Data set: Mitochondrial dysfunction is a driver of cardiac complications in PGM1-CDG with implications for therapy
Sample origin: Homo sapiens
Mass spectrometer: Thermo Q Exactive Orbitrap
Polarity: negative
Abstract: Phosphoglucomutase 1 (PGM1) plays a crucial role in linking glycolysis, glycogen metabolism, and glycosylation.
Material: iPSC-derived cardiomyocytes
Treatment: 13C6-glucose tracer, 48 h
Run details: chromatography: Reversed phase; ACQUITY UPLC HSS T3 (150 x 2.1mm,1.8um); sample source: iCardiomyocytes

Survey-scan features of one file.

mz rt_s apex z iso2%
141.017 1613 2.1e7 - -
87.045 1613 2.1e7 - -
130.944 1613 2.0e7 - -
212.075 1614 2.6e7 - -
87.045 1616 2.0e7 - -
268.191 1618 1.7e7 1 -
367.259 1619 2.3e8 1 2
87.045 1620 2.3e7 - -
115.921 1621 2.9e7 - -
87.045 1621 2.3e7 - -
326.306 1630 1.0e8 1 2
115.921 1630 3.1e7 - -
210.150 1630 2.1e7 - -
130.944 1631 1.7e7 - -
399.322 1636 3.7e7 1 3
115.921 1637 3.3e7 - -
141.017 1637 1.9e7 - -
130.944 1637 1.8e7 - -
212.075 1640 2.7e7 - -
87.045 1640 2.0e7 - -
342.227 1640 3.1e7 1 2
130.944 1643 1.8e7 1 -
230.176 1644 3.1e7 1 1
115.921 1645 3.5e7 - -
130.944 1646 1.9e7 - -
87.045 1650 1.9e7 - -
130.944 1654 1.8e7 - -
87.045 1656 2.0e7 - -
212.075 1658 2.8e7 - -
326.306 1663 4.1e7 1 2
282.207 1664 9.1e7 1 1
87.045 1665 2.2e7 - -
312.217 1665 1.7e7 1 -
115.921 1665 3.0e7 - -
115.921 1667 3.0e7 - -
115.921 1675 2.8e7 - -
115.921 1676 2.6e7 - -
212.075 1678 3.2e7 - -
141.017 1682 1.8e7 - -
130.944 1683 1.6e7 - -
115.921 1685 3.2e7 - -
142.124 1688 1.7e7 - -
87.045 1689 2.0e7 - -
282.207 1690 1.7e8 1 1
342.227 1690 7.6e7 1 2
142.124 1691 2.3e7 1 -
115.921 1693 3.1e7 - -
130.944 1693 1.7e7 - -
284.222 1695 2.8e7 1 1
344.243 1695 2.0e7 1 2
87.045 1698 2.0e7 - -
115.921 1702 3.0e7 - -
212.075 1707 3.2e7 - -
87.045 1707 1.9e7 - -
87.045 1710 1.9e7 - -
326.233 1713 1.3e8 1 2
212.075 1716 3.3e7 - -
87.045 1717 1.8e7 - -
115.921 1718 2.9e7 - -
265.147 1720 1.9e7 1 4
87.045 1725 1.9e7 - -
115.921 1728 2.3e7 - -
87.045 1736 1.9e7 - -
115.921 1754 2.5e7 - -
328.248 1755 2.8e7 1 2
87.045 1755 1.9e7 - -
115.921 1758 2.9e7 - -
130.944 1758 1.7e7 - -
115.921 1759 2.4e7 - -
311.168 1762 3.3e7 1 4
87.045 1768 1.9e7 - -
210.150 1773 1.9e7 - -
115.921 1779 1.9e7 - -
87.045 1784 1.9e7 - -
87.045 1787 1.9e7 - -
325.183 1788 2.0e7 1 4
115.921 1788 2.4e7 - -
87.045 1790 1.9e7 - -
344.243 1794 2.7e7 1 -
115.921 1802 1.7e7 - -
115.921 1803 1.7e7 - -
87.045 1803 1.9e7 - -
212.075 1809 4.3e7 - -
115.921 1813 1.7e7 - -
400.306 1814 2.3e7 1 3
115.921 1820 2.0e7 - -
87.045 1828 1.9e7 - -
87.045 1837 1.8e7 - -
438.359 1842 1.6e7 1 4
254.371 1844 1.7e8 - -
212.075 1844 4.8e7 - -
253.365 1844 4.0e7 - -
427.390 1846 1.8e7 1 -
115.921 1846 2.0e7 - -
212.075 1847 4.6e7 1 -
254.371 1848 1.4e9 1 -
253.364 1848 3.6e8 - -
87.045 1849 1.8e7 - -
255.374 1850 3.3e8 - -
509.749 1851 1.7e8 1 5
314.391 1851 2.9e7 1 -
254.370 1851 2.5e9 - -
253.364 1851 7.4e8 1 -
252.358 1851 1.5e8 1 15
508.743 1851 9.1e7 - -
507.737 1851 3.1e7 - -
256.377 1851 2.2e7 1 -
473.282 1851 1.8e7 1 4
251.352 1852 3.4e7 - -
212.075 1853 4.5e7 - -
212.075 1856 4.9e7 - -
115.921 1859 2.5e7 - -
87.045 1859 1.8e7 - -
87.045 1862 1.8e7 - -
212.075 1864 4.8e7 - -
438.359 1867 3.6e7 1 4
212.075 1868 4.7e7 - -
87.045 1868 1.8e7 - -
87.045 1872 1.8e7 - -
427.390 1873 2.4e7 1 3
115.921 1873 2.3e7 - -
87.045 1877 1.8e7 - -
115.921 1878 2.2e7 - -
212.075 1879 4.8e7 - -
115.921 1881 2.0e7 - -
115.921 1882 1.7e7 - -
87.045 1889 1.8e7 - -
87.045 1904 1.8e7 - -
212.075 1904 5.1e7 - -
212.075 1912 4.8e7 - -
212.075 1915 5.1e7 - -
115.921 1915 1.8e7 - -
87.045 1916 1.7e7 - -
391.288 1923 2.6e7 1 3
212.075 1924 5.1e7 - -
87.045 1929 1.7e7 - -
255.233 1932 1.7e8 1 1
115.921 1932 2.0e7 - -
87.045 1932 1.8e7 - -
212.075 1932 5.3e7 - -
115.921 1934 1.8e7 - -
212.075 1938 5.3e7 - -
115.921 1939 1.9e7 - -
212.075 1945 5.4e7 - -
115.921 1948 1.8e7 - -
87.045 1950 1.7e7 - -
281.248 1952 1.7e7 1 3
115.921 1958 1.8e7 - -
212.075 1959 5.3e7 - -
212.075 1966 5.4e7 - -
212.075 1974 5.6e7 - -
212.075 1978 5.2e7 - -
212.075 1983 5.4e7 - -
87.045 1991 1.7e7 - -
115.921 1995 1.6e7 - -
212.075 1999 5.6e7 - -
212.075 2004 5.2e7 - -
212.075 2016 5.9e7 - -
87.045 2017 1.7e7 - -
212.075 2018 5.7e7 - -
283.264 2028 4.8e7 1 -
212.075 2032 5.7e7 - -
87.045 2036 1.7e7 - -
212.075 2042 5.2e7 - -
115.921 2047 1.9e7 - -
141.017 2052 2.2e7 - -
141.017 2055 2.4e7 - -
115.921 2056 2.0e7 - -
141.017 2058 3.0e7 - -
115.921 2060 2.0e7 - -
115.921 2062 2.2e7 - -
141.017 2065 5.1e7 - -
115.921 2066 2.7e7 - -
141.017 2069 6.6e7 - -
115.921 2071 2.4e7 - -
141.017 2071 8.0e7 - -
115.921 2074 2.3e7 - -
141.017 2074 1.3e8 - -
305.022 2080 3.2e7 1 -
387.025 2080 1.7e7 - -
223.020 2082 3.2e7 1 1
141.017 2082 1.6e8 1 1
212.075 2084 3.1e7 - -
141.017 2091 1.3e8 - -
212.075 2093 2.8e7 - -
115.921 2093 2.1e7 - -
115.921 2099 1.7e7 - -
141.017 2112 4.2e7 - -
217.003 2113 2.2e7 1 1
232.975 2113 2.0e7 1 1
141.017 2133 2.7e7 - -
141.017 2138 2.4e7 - -
141.017 2139 2.2e7 - -
141.017 2145 2.3e7 - -
235.973 2151 3.4e7 - -
234.976 2151 2.4e7 - -
141.017 2151 2.2e7 - -
234.976 2164 2.4e7 - -
234.976 2182 2.1e7 1 43
234.976 2190 2.2e7 - -
